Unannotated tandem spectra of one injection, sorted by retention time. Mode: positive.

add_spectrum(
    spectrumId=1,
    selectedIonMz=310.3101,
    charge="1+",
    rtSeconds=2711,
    mz_array=np.array([101.1030,58.9930,56.9700,97.0750,265.1070,69.0600,111.1200,83.0820,233.2441,70.9971,59.9110,123.0120,250.3050,149.0430,88.0960,55.0161,95.1080,139.0220,293.2470,135.1431,109.1060,120.9191]),
    intensity_array=np.array([100,62,31,29,23,19,17,16,14,14,14,14,12,12,12,11,11,11,11,11,10,9])
)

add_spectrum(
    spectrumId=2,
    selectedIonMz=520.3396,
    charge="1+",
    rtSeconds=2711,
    mz_array=np.array([184.0390,102.1011,104.1370,502.3911,299.0100,300.2920,149.0160,383.3750,264.1770,299.8201,416.0231,159.1801,223.0651,86.1180,502.9310,166.9500,160.0060,429.4630,85.0030,381.2490,382.3050,91.1151]),
    intensity_array=np.array([100,86,58,18,16,10,9,8,8,7,7,7,5,5,5,5,4,4,4,4,4,4])
)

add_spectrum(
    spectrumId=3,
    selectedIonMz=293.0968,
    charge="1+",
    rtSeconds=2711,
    mz_array=np.array([122.9481,148.8760,233.1110,197.0850,58.9160,95.0581,57.0061,209.0050,151.0960,161.0940,237.0340,54.9930,97.0571,247.2211,196.7690,205.2431,109.1440,68.8780,81.0380,104.9130,71.0371,265.1810]),
    intensity_array=np.array([100,18,12,11,10,8,7,6,6,6,6,5,5,5,5,5,4,4,4,4,4,4])
)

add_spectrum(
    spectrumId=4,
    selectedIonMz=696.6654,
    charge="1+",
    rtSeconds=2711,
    mz_array=np.array([554.9320,369.3450,696.6570,470.8160,386.7000,527.7370,428.9400,586.9211,512.7740,513.1120,428.5070,484.9010,528.0650,327.1760,485.9690,358.4431,146.9270,243.2841,328.2750,443.8990,526.9360,443.5160]),
    intensity_array=np.array([100,99,68,42,38,34,28,27,26,23,18,16,16,15,14,12,11,11,11,11,10,10])
)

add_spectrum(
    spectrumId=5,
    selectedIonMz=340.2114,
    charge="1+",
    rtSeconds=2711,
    mz_array=np.array([56.9870,227.1160,249.1680,111.1201,192.9991,210.0890,213.1341,182.1320,82.9400,276.7961,165.0990,283.1721,102.0521,284.1630,209.2320,266.9890,211.0951,149.1390,221.2590,94.9911,280.0791,54.9831]),
    intensity_array=np.array([100,54,44,44,43,40,34,26,25,25,22,19,18,18,17,17,17,17,16,16,16,15])
)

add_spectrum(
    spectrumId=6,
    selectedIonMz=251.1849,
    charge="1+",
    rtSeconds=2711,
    mz_array=np.array([235.1250,58.9620,233.8970,56.9310,149.9441,195.8531,234.2300,196.1550,101.0640,59.9630,206.1560,149.0750,121.1291,192.2321,98.9650,95.0180,237.0581,154.1340,224.2220,163.0580,209.0440,87.0340]),
    intensity_array=np.array([100,84,56,54,41,37,33,28,27,25,23,19,19,19,19,18,16,15,15,14,11,11])
)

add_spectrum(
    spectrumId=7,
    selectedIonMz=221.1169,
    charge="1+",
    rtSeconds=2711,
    mz_array=np.array([73.0331,90.9540,92.0480,74.0001,162.0091,166.0580,87.0340,180.0380,56.9510,95.0080,208.0120,80.9501,92.9871,88.0481,179.0490,110.0620,143.0511,74.9750,54.9751,157.9981,204.1190,57.9180]),
    intensity_array=np.array([100,98,58,54,9,9,8,8,7,6,6,6,5,5,4,4,4,4,4,4,4,4])
)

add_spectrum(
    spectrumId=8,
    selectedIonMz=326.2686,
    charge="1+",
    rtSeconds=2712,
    mz_array=np.array([242.0401,59.0051,57.0101,121.0250,165.0281,71.0750,88.0730,117.1210,183.0440,88.9381,95.0591,284.1270,193.1460,253.0421,109.0941,175.0210,266.0810,283.0670,265.0690,111.0070,207.0971,124.1460]),
    intensity_array=np.array([100,46,22,15,13,13,13,10,10,7,5,5,5,4,4,4,4,3,3,3,3,3])
)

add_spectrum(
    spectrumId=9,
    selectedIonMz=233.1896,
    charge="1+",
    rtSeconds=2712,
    mz_array=np.array([56.9620,176.9880,214.9390,121.1380,145.1571,135.0920,95.0610,58.9340,178.1170,191.0560,159.0251,187.0571,163.0210,105.0240,123.0750,130.9950,149.0091,106.9600,69.0220,111.1041,217.2760,205.2541]),
    intensity_array=np.array([100,55,51,44,42,36,34,31,28,28,27,25,23,22,22,22,18,16,16,15,14,14])
)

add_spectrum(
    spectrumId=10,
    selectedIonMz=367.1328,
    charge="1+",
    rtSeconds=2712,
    mz_array=np.array([101.0750,198.0330,197.0291,59.0760,306.1221,350.2280,87.0431,142.1070,163.0101,200.0360,71.0281,151.1621,351.0461,283.2641,84.0740,85.0170,266.1351,97.9521,308.2170,333.2290,108.9370,245.2300]),
    intensity_array=np.array([100,54,38,11,8,8,6,6,5,5,4,4,4,4,3,3,3,3,3,3,3,3])
)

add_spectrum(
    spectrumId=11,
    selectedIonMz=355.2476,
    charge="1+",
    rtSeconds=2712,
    mz_array=np.array([285.0180,90.9850,73.0321,249.1130,56.9631,267.1770,269.0150,147.0961,149.0160,165.0830,71.0400,277.1410,95.0850,137.0671,231.2560,122.9690,193.0790,85.0141,83.0410,221.2080,211.0901,74.9870]),
    intensity_array=np.array([100,63,62,21,18,16,15,8,7,6,6,5,5,4,4,4,4,4,4,3,3,3])
)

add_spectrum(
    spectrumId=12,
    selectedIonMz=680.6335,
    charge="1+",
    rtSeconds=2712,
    mz_array=np.array([551.4020,312.1631,495.2191,607.2521,607.5840,662.5760,663.5340,472.8140,663.1591,557.0081,439.2120,512.2640,175.1480,556.6010,515.0991,161.0340,557.6080,430.7071,369.1720,644.7490,551.8800,515.9220]),
    intensity_array=np.array([100,52,47,35,34,28,27,21,18,18,16,13,12,11,11,10,9,8,8,7,7,6])
)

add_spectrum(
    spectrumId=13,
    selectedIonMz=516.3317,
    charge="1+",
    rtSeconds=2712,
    mz_array=np.array([102.1031,88.1180,119.0411,355.2971,89.0790,327.1120,70.9750,135.0350,415.1151,408.9850,154.9390,281.2260,499.3681,326.2041,481.3801,202.1061]),
    intensity_array=np.array([100,20,20,12,7,4,3,3,3,3,2,2,2,2,2,2])
)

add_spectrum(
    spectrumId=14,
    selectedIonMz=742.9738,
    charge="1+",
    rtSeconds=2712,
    mz_array=np.array([619.8500,537.8561,510.9000,742.9641,411.6570,453.7480,468.6840,495.8720,524.9010,509.8091,577.7960,467.8640,398.8720,183.9630,410.9581,483.8640,538.5100,440.9241,482.8110,523.8741,578.1250,414.7820]),
    intensity_array=np.array([100,69,62,49,28,27,27,23,14,13,12,10,10,8,7,7,6,6,6,5,5,5])
)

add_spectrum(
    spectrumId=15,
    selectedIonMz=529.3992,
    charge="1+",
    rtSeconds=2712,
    mz_array=np.array([102.1370,104.1400,184.0670,511.3340,85.1100,494.3911,445.7391,346.2021,411.2761]),
    intensity_array=np.array([100,59,56,10,8,4,4,3,2])
)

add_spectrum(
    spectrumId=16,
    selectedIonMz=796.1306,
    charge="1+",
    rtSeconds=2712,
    mz_array=np.array([184.0130,552.9431,468.7550,585.0150,510.7640,613.3710,400.7730,356.8981,469.1090,527.8770,568.9920,525.8010,553.4570,778.1530,737.4581,185.0640,468.3181,725.0530,265.0600,467.8960,505.0230,574.8901]),
    intensity_array=np.array([100,41,16,15,14,12,12,10,8,7,7,7,6,6,6,5,5,5,5,5,5,5])
)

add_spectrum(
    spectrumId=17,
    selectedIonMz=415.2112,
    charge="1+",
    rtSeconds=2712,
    mz_array=np.array([120.1510,345.8360,72.9140,91.0430,255.0801,129.1180,88.0990,74.0320,345.2250,346.2010,201.9871,344.8271,146.9380,123.0790,101.0760,85.0701,83.1120,310.3311,374.1130,71.0170,111.0880,92.0330]),
    intensity_array=np.array([100,35,21,21,19,17,16,14,13,12,11,11,10,9,8,8,7,7,6,6,5,5])
)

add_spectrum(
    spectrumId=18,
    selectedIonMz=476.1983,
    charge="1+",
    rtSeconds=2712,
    mz_array=np.array([142.0590,149.0890,301.1460,240.1080,227.0011,371.0840,298.1390,302.1850,372.0691,241.9680,225.9970,222.0790,297.2151,167.0721,202.0211,240.7811,238.9971,225.0780,300.0930,223.1190,370.1021,241.2060]),
    intensity_array=np.array([100,27,26,25,25,24,24,24,22,21,20,19,17,17,16,16,15,14,12,12,11,11])
)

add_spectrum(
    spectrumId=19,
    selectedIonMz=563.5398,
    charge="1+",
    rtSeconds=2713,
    mz_array=np.array([563.5380,83.0790,97.1360,111.0970,71.1050,85.0880,69.0340,109.0740,80.9830,123.0291,135.1040,265.1880,125.0721,307.2050,485.2310,149.0480,163.1050,121.1181,536.0790,313.3020,397.7691,143.0590]),
    intensity_array=np.array([100,40,33,20,18,18,16,9,9,7,6,6,6,5,4,4,4,3,3,3,3,3])
)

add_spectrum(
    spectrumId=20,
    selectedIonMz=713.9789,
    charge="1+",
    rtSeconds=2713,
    mz_array=np.array([511.9401,427.7831,385.8360,469.9080,579.9421,607.0090,384.7230,515.8980,426.7810,484.9200,543.8250,442.8380,399.8110,400.8990,510.8630,592.9620,565.8231,564.8370,401.8320,469.1010,473.9611,485.8160]),
    intensity_array=np.array([100,95,85,80,73,71,52,49,39,33,32,30,26,25,25,21,21,21,16,15,15,14])
)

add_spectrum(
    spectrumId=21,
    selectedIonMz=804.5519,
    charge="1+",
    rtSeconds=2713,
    mz_array=np.array([621.5040,551.2800,745.5911,184.0830,495.4130,147.0260,86.0650,599.5211,607.5300,313.1530,663.5420,622.1221,433.6861,95.0961,489.3971,88.0941,142.0290,745.1541,80.9920,617.5250,185.0561,607.1610]),
    intensity_array=np.array([100,23,21,21,17,17,15,11,9,8,7,5,4,3,3,3,3,3,3,2,2,2])
)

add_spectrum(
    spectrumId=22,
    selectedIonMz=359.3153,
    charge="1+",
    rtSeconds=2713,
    mz_array=np.array([99.1111,100.0680,270.0410,341.2451,54.9510,56.9961,226.1541,95.0740,97.0160,177.1380,91.0631,109.1080,81.0020,324.9220,123.1530,72.9940,268.9560,137.0281,83.0260,81.9900]),
    intensity_array=np.array([100,42,13,11,9,8,6,6,5,5,5,4,4,4,4,4,3,3,2,2])
)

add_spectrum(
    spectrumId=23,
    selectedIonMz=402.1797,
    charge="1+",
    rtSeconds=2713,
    mz_array=np.array([99.0960,225.0401,226.0520,296.1451,240.1130,222.0840,239.0300,100.0731,221.0200,171.1080,314.1030,295.0721,300.2090,167.0630,299.8350,149.0100,228.0410,185.0460,72.9990,150.0220,91.0131,167.9630]),
    intensity_array=np.array([100,60,57,55,39,30,30,28,20,20,18,18,13,13,13,11,10,10,9,9,8,7])
)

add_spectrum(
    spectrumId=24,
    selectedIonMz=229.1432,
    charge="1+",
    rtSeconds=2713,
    mz_array=np.array([100.0100,114.0440,69.0870,88.0820,54.9371,114.9890,108.0820,95.1220,173.0850,109.0750,150.8880,56.9420,142.0401,169.1071,70.9911,105.0460,97.0100,147.0840,70.0150,72.9331,67.0720,159.1151]),
    intensity_array=np.array([100,19,13,12,11,9,8,6,6,5,5,5,5,4,4,4,4,4,3,3,3,3])
)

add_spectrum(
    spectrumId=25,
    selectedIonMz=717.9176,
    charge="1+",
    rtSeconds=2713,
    mz_array=np.array([428.7061,471.0031,523.8540,512.8391,580.9321,608.0420,495.8020,386.6650,400.6981,358.7090,386.9900,544.9750,401.6890,516.7791,184.0620,565.8590,427.8070,552.9190,527.8190,356.9521,468.9600,385.7120]),
    intensity_array=np.array([100,83,78,77,70,61,43,41,38,36,36,35,34,32,30,30,25,24,21,20,20,20])
)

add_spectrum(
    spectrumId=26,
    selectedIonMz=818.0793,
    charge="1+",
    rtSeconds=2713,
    mz_array=np.array([184.0731,525.8231,426.7770,758.1690,484.0430,358.8500,510.8071,355.0210,396.9170,441.9711,553.1061,400.7940,356.7411,430.9921,613.0110,384.3761,383.7681,781.8550,537.8260,495.7891,530.3181,384.9580]),
    intensity_array=np.array([100,79,75,64,58,54,43,41,37,36,36,33,33,30,29,29,29,27,25,25,25,25])
)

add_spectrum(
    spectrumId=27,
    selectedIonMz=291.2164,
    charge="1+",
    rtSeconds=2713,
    mz_array=np.array([121.0650,197.1360,105.0500,273.3120,109.0700,58.9770,97.1331,95.0810,123.1010,189.1920,69.0181,255.2011,159.0731,135.0240,137.1280,231.1650,163.0901,175.0141,145.1160,185.2330,81.0580,263.3010]),
    intensity_array=np.array([100,50,27,24,18,16,14,13,12,12,11,10,10,9,7,7,7,7,7,6,6,6])
)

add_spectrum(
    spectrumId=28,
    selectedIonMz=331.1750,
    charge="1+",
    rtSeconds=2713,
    mz_array=np.array([98.9520,331.1740,91.0830,117.0170,229.1320,57.0840,107.9950,71.0870,271.0870,73.0100,149.1501,108.9740,257.1940,176.9351,81.0240,121.1270,125.0681,85.1190,313.0480,172.9561,89.0570,69.0081]),
    intensity_array=np.array([100,30,17,13,11,11,11,10,9,9,8,7,7,7,7,5,5,5,5,4,4,4])
)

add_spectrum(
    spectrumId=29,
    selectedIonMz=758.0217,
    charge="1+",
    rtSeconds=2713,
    mz_array=np.array([184.0661,552.9470,299.1210,384.7560,356.7760,86.0920,468.8761,426.9601,511.0890,358.8221,525.9800,503.2300,225.0340,429.0881,414.9020,400.7541,484.9160,125.0541,399.7660,166.9891,73.0840,442.7290]),
    intensity_array=np.array([100,17,16,13,11,7,6,6,6,5,5,4,4,4,4,4,4,3,3,3,3,3])
)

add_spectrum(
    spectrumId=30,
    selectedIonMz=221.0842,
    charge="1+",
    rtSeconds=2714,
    mz_array=np.array([149.0020,72.9881,91.0540,93.0110,75.0471,208.8230,176.9730,181.1270,106.9331,209.1820,121.0780,68.9620,95.1140,89.0831,56.9961,92.0881,204.9991,74.0131,195.0210,162.8620,105.1160,210.9190]),
    intensity_array=np.array([100,29,25,16,13,8,8,7,7,6,5,4,4,4,4,4,4,4,3,3,3,3])
)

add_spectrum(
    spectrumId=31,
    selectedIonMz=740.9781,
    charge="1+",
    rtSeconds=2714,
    mz_array=np.array([535.9160,493.6701,617.9770,87.9740,184.0780,508.6100,102.0470,617.6350,424.9400,354.7511,94.9620,508.9680,522.8920,662.6520,546.8091,495.6511,277.0970,466.5260,523.4120,457.3060,647.2650,687.2110]),
    intensity_array=np.array([100,66,65,51,43,43,40,32,31,30,23,21,21,21,20,20,19,19,18,18,18,18])
)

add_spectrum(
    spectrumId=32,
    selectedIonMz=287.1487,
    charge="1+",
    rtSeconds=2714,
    mz_array=np.array([99.0391,68.9311,111.0370,175.1900,161.0450,135.1131,146.9940,56.9621,123.1080,92.9990,109.0730,97.0490,269.2620,107.1461,157.1100,71.0301,203.1201,133.1200,226.9931,148.9731,83.0821,62.8871]),
    intensity_array=np.array([100,75,56,49,44,42,35,31,24,24,24,23,21,21,19,19,19,18,18,17,17,17])
)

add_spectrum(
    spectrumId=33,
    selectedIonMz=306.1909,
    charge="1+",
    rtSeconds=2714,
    mz_array=np.array([99.0500,88.0880,73.0630,246.1510,260.0070,289.0020,126.9550,222.1060,143.0000,201.0990,160.9521,264.0291,123.9930,287.9790,190.9811,200.2400,97.9570,243.9800,121.0381,139.1660,220.1000,261.0381]),
    intensity_array=np.array([100,57,13,11,10,7,7,7,6,6,5,5,5,5,5,5,5,5,5,5,5,4])
)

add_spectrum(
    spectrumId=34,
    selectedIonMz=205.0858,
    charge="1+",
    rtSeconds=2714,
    mz_array=np.array([149.9801,178.0270,146.1160,164.0660,121.9940,133.1771,159.8010,123.8870,165.0791,148.8140,55.0270,87.1120,129.0410,187.8921,117.9230,109.1150,80.9871,135.9721,88.0790,114.8490,106.9740,123.0480]),
    intensity_array=np.array([100,72,45,42,40,36,34,29,27,27,24,23,22,22,22,20,20,20,19,18,17,15])
)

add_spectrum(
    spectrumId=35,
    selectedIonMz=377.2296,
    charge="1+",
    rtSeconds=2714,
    mz_array=np.array([102.1400,336.0490,135.0970,88.0240,56.9780,223.0710,179.1720,184.8610,74.0320,60.0820,164.0360,150.9611,105.1150,71.9430,157.1300,54.9910,109.0840,218.0441,361.3970,222.2081,121.0231,274.2910]),
    intensity_array=np.array([100,41,12,10,8,8,7,7,7,6,5,5,5,4,4,4,4,4,4,4,4,3])
)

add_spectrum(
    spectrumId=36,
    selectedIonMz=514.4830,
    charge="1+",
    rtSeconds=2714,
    mz_array=np.array([89.0410,399.7650,385.8750,357.8560,384.7161,399.3600,202.1680,385.1960,84.1140,372.4451,310.0740,403.0740,102.0911,456.6811,229.2281,358.8360,431.8271,313.0680,497.6570,57.0751,491.8791,361.6520]),
    intensity_array=np.array([100,97,65,55,30,23,17,16,15,15,14,13,13,13,13,13,13,12,12,12,11,11])
)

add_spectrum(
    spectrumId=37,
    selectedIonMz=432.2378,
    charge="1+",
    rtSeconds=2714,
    mz_array=np.array([119.0331,135.0200,98.9580,281.1151,111.0641,355.2110,202.0410,361.9831,74.0350,166.9580,415.0710,361.1400,159.0001,88.0860,206.0000,60.0061,132.9220,56.9680,218.0141,101.8890,271.0361,285.2780]),
    intensity_array=np.array([100,37,13,8,6,6,6,5,5,4,4,4,3,3,3,3,3,3,3,3,3,3])
)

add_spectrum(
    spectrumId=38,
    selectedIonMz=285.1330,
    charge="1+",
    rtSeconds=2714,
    mz_array=np.array([144.1171,268.9190,98.9990,56.9461,141.9931,142.9921,88.0291,54.8920,267.0740,271.0750,160.9390,83.0580,97.0640,85.0050,89.0800,68.9640,95.0450,123.0730,124.9900,71.0390,133.1050,84.1120]),
    intensity_array=np.array([100,93,82,80,77,74,74,50,38,34,34,33,32,32,30,28,28,27,26,26,23,23])
)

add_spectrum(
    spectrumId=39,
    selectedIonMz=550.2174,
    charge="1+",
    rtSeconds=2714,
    mz_array=np.array([384.8530,426.8880,468.8960,356.7630,511.0000,223.0860,240.0811,241.0650,239.0500,383.6601,300.1520,221.1520,226.0800,297.0811,227.0770,425.8330,149.0030,398.7610,298.0530,302.1100,497.2770,301.0830]),
    intensity_array=np.array([100,60,38,31,16,6,6,6,5,4,4,4,3,3,3,3,3,3,2,2,2,2])
)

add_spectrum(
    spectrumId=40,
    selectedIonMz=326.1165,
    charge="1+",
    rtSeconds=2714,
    mz_array=np.array([241.9881,58.9530,56.9140,88.0890,183.1370,284.0980,85.0270,70.9431,309.1591,117.1120,83.0450,121.0091,89.0650,95.1340,164.9100,210.9280,102.1050,100.1050,98.0500,308.1580,183.8401,142.0921]),
    intensity_array=np.array([100,37,30,21,18,17,11,11,9,9,8,8,7,7,5,5,5,4,4,4,4,3])
)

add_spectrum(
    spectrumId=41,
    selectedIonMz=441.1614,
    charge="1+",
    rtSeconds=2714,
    mz_array=np.array([371.7971,99.0490,88.0660,399.8990,357.7470,102.0850,58.9120,371.3160,353.2130,74.0430,100.0590,122.9881,59.9990,143.0440,352.1901,386.3990,228.9890,356.8740,169.2000,316.1060,384.1400,87.0010]),
    intensity_array=np.array([100,87,81,64,62,51,40,37,33,28,23,21,18,17,13,12,11,10,10,10,10,10])
)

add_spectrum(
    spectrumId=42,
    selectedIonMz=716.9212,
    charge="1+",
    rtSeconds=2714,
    mz_array=np.array([511.9830,427.8200,579.9260,469.8990,606.9871,484.8101,384.7451,442.8210,385.9380,400.8670,399.6800,515.9280,515.6021,565.1700,522.8010,468.8490,565.7261,551.9590,537.9800,592.9320,441.5120,468.0610]),
    intensity_array=np.array([100,57,49,46,37,37,36,30,28,23,20,19,18,17,17,16,16,15,15,14,14,14])
)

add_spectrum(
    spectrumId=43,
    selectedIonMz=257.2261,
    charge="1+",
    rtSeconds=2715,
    mz_array=np.array([56.9260,109.0640,95.0940,147.0900,173.0781,81.0490,211.1230,71.0380,121.0720,68.9440,149.0420,133.1340,187.0371,108.0650,175.1111,239.1050,159.1210,54.9501,197.1070,97.0750,105.0920,161.0190]),
    intensity_array=np.array([100,51,48,45,38,37,36,35,33,32,30,27,26,23,23,22,21,21,21,20,19,19])
)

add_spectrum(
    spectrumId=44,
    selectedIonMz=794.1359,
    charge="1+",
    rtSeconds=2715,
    mz_array=np.array([184.0380,551.1300,523.8301,552.7420,479.9990,425.4081,419.2271,511.8960,508.8210,551.5010,607.3750,776.5291,550.6130,433.2821,583.0030,662.4310,747.9130,686.3741,545.0920,514.5900,467.0530,616.9630]),
    intensity_array=np.array([100,11,9,7,7,7,7,6,6,5,5,5,4,4,4,4,4,4,3,3,3,3])
)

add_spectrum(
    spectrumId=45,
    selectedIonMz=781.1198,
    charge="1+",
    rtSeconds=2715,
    mz_array=np.array([184.0531,88.0810,598.5840,722.7260,551.9161,583.8860,146.9420,721.1251,759.3740,86.1000,545.1400,576.4360,610.9761,552.8630,467.8410,431.7201,383.7880,597.3810,557.0441,432.7480,357.2241,443.8210]),
    intensity_array=np.array([100,96,49,44,33,21,17,16,15,14,14,13,11,10,10,10,10,9,9,8,8,8])
)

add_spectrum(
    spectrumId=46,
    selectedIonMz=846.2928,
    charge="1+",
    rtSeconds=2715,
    mz_array=np.array([238.9610,225.0700,549.5370,295.1070,184.0700,298.8791,221.1730,167.0310,368.9871,573.4570,312.6760,519.8441,149.0180,575.5910,622.9421,81.0011,356.8910,286.1161,463.2951,313.0321,549.9550,525.6020]),
    intensity_array=np.array([100,92,59,51,51,47,44,34,30,29,29,24,23,19,18,18,17,15,14,14,14,14])
)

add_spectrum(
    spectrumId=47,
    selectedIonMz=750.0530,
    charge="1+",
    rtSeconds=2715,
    mz_array=np.array([88.0840,525.8590,650.1330,398.8010,538.8771,100.1100,326.3591,428.0670,483.9271,183.9750,356.9830,452.6571,549.8080,521.9690,496.7410,97.0740,81.0991,620.8540,423.7470,427.4840,655.0330,615.3340]),
    intensity_array=np.array([100,17,16,14,11,11,11,9,9,9,9,9,8,8,8,8,7,7,7,7,7,7])
)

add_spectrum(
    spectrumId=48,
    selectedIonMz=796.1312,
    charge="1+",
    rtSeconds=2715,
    mz_array=np.array([184.0870,523.4641,673.6260,551.3550,585.8251,529.1421,554.0260,412.1071,666.3621,511.0161,706.1581,737.3810,479.3450,511.9771,559.0231,577.7000,638.3650,618.5430,711.4050,495.3740,202.0100,433.0280]),
    intensity_array=np.array([100,36,31,21,20,19,17,16,14,14,14,14,14,13,13,12,12,12,12,10,10,10])
)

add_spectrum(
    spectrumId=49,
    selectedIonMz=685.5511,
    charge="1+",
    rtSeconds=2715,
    mz_array=np.array([570.6431,359.0910,360.0310,340.9541,225.1111,429.9610,430.3020,298.9190,73.0930,355.0011,429.1740,155.1360,97.1071,148.9930,226.0681,300.1051,295.9260,166.8740,467.5650,519.8160,241.2950,222.2201]),
    intensity_array=np.array([100,13,11,9,8,8,8,8,7,6,6,6,6,6,6,5,5,5,5,5,4,4])
)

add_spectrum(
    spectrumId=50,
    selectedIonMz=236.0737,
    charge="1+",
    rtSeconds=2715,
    mz_array=np.array([219.0611,56.9611,95.0310,140.9380,180.1010,179.0060,102.0991,105.0090,104.0820,55.9931,152.0130,218.1910,77.0500,161.9730,58.9320,133.0520,107.0160,108.9471,123.0691,99.0240,221.0671,94.0920]),
    intensity_array=np.array([100,57,56,51,46,20,18,16,14,10,10,8,7,7,6,5,4,4,4,4,4,3])
)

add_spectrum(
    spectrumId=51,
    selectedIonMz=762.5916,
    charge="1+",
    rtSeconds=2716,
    mz_array=np.array([184.0721,185.0441,186.1220,86.0800]),
    intensity_array=np.array([100,25,11,3])
)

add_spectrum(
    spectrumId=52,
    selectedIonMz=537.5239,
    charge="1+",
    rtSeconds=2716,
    mz_array=np.array([537.5250,71.0581,85.0760,57.0090,299.9970,299.0330,282.2700,95.1061,239.2791,81.0240,416.0580,109.1021,83.0770,383.8121,167.0880,281.1431,225.2620,299.3741,411.9930,495.9220,495.6000,433.9700]),
    intensity_array=np.array([100,48,32,31,21,20,12,12,9,9,8,8,8,6,6,5,5,5,5,4,4,4])
)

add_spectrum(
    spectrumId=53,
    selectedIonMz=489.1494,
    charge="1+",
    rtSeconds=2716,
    mz_array=np.array([105.0181,418.8571,411.1251,123.1260,74.0741,119.1141,376.9930,327.1991,419.2750,401.1160,95.0651,375.7070,72.9420,149.0401,354.8591,91.0360,359.1790,406.7210,414.5010,373.2110,447.1440,376.1581]),
    intensity_array=np.array([100,99,98,71,30,25,22,18,16,11,11,11,11,10,10,8,8,8,7,7,7,7])
)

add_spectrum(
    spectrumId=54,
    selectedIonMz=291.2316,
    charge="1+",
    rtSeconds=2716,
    mz_array=np.array([121.0191,197.0110,56.9300,105.0850,273.1801,123.0851,151.0150,212.9241,175.1300,249.1151,95.1260,230.9630,85.0440,83.0511,202.9271,69.0090,161.0610,178.9591,88.9721,58.9161,159.1420,162.8380]),
    intensity_array=np.array([100,39,38,26,24,21,20,20,18,17,15,14,14,14,14,12,11,10,10,10,9,9])
)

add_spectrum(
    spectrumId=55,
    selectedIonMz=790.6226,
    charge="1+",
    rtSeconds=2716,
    mz_array=np.array([184.0350,185.0780,142.1440,731.5471,186.0271,86.0730,649.4471,124.9801,101.1061,547.6080,610.5720,87.9330,607.4160,450.9641,686.0391,519.3611,530.3041,84.8851,772.7701]),
    intensity_array=np.array([100,27,12,9,8,7,6,5,3,3,3,3,2,2,2,2,2,2,2])
)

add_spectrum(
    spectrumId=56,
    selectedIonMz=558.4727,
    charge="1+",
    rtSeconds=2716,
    mz_array=np.array([398.2390,370.3990,127.0971,181.0261,401.3990,524.4131,154.8751,59.0610,129.0190,400.9530,81.0061,402.2001,84.9590,541.1360,398.9050,259.0750,369.0920,329.0870,401.7690,184.1161,128.1380,443.7620]),
    intensity_array=np.array([100,43,38,23,22,20,18,18,18,15,14,14,14,14,13,13,12,12,12,11,11,11])
)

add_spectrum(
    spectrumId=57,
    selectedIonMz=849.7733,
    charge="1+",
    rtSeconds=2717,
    mz_array=np.array([576.5790,550.4990,575.4821,578.3990,578.7400,549.5181,552.4510,577.4310,184.0171,135.1181,551.6070,81.0570,313.3470,97.1300,552.8950,237.0550,604.6100,577.0640,603.5750,262.9630,84.9420,550.0261]),
    intensity_array=np.array([100,62,53,33,27,24,22,18,16,15,14,13,10,9,7,5,5,5,4,4,4,4])
)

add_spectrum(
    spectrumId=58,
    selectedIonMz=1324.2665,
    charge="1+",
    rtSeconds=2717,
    mz_array=np.array([369.2400,671.5820,369.6700,370.8701,243.2090,1306.4351,288.2500,174.9700,641.8911,947.4760,218.9920,613.4500,233.0300,262.3130,161.1910,434.2500,370.3860,694.2390,192.8380,526.4040,226.9460,1276.4210]),
    intensity_array=np.array([100,96,40,38,25,20,17,16,16,14,13,13,13,12,11,10,9,9,8,7,7,6])
)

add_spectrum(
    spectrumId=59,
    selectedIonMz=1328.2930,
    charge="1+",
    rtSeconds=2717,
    mz_array=np.array([675.7290,369.1551,307.3550,676.3240,161.2080,673.5610,1216.9451,518.0820,292.2891,175.1480,690.5300,1046.5581,95.0770,505.8251,873.3710,549.5900,247.2700,675.3120,792.3100,1152.1560,629.2360]),
    intensity_array=np.array([100,17,13,9,8,4,4,4,4,4,4,4,3,3,3,3,3,3,2,2,2])
)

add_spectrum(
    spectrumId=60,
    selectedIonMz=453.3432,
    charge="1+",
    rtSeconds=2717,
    mz_array=np.array([435.2841,209.1850,210.1140,336.3411,417.2841,100.0330,102.0330,70.9720,226.1070,85.0511,89.0410,425.2610,327.2240,343.2980,326.2870,306.8761,228.1600,369.0570,109.1441,281.0280,411.9980,276.7330]),
    intensity_array=np.array([100,28,25,13,10,10,8,7,6,6,6,5,5,5,5,5,5,4,4,4,4,4])
)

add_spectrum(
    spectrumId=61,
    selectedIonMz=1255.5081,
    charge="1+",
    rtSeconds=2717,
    mz_array=np.array([620.7600,538.9221,619.8400,618.8410,469.7630,525.8481,427.7840,496.9640,841.4290,512.1260,511.8060,622.8370,537.9871,777.3390,621.2860,601.0270,578.9731,661.0400,454.6760,643.0500,510.9401,147.1661]),
    intensity_array=np.array([100,43,20,20,19,17,16,16,16,15,15,13,12,11,11,10,10,10,9,9,9,9])
)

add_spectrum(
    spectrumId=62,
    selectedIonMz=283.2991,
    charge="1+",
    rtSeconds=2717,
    mz_array=np.array([142.1221,88.0571,54.9771]),
    intensity_array=np.array([100,35,11])
)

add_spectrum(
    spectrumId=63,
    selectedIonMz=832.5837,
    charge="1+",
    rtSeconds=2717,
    mz_array=np.array([184.0880,649.5510,355.0480,773.5540,146.9440,86.0430,784.4050,221.0570,284.8860,344.9180,506.4520,573.5850,572.6990,238.9230,660.0800,429.5070,469.2660,551.3840,359.2381,652.1450,299.0600,340.9690]),
    intensity_array=np.array([100,66,31,26,15,13,5,4,4,4,4,4,4,4,3,3,3,3,3,3,3,3])
)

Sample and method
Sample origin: Homo sapiens
Instrument: Orbitrap Eclipse
Preparation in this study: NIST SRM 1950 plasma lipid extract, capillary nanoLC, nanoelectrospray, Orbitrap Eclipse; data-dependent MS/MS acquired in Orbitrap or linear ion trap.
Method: MS/MS in quadrupole linear ion trap
Material: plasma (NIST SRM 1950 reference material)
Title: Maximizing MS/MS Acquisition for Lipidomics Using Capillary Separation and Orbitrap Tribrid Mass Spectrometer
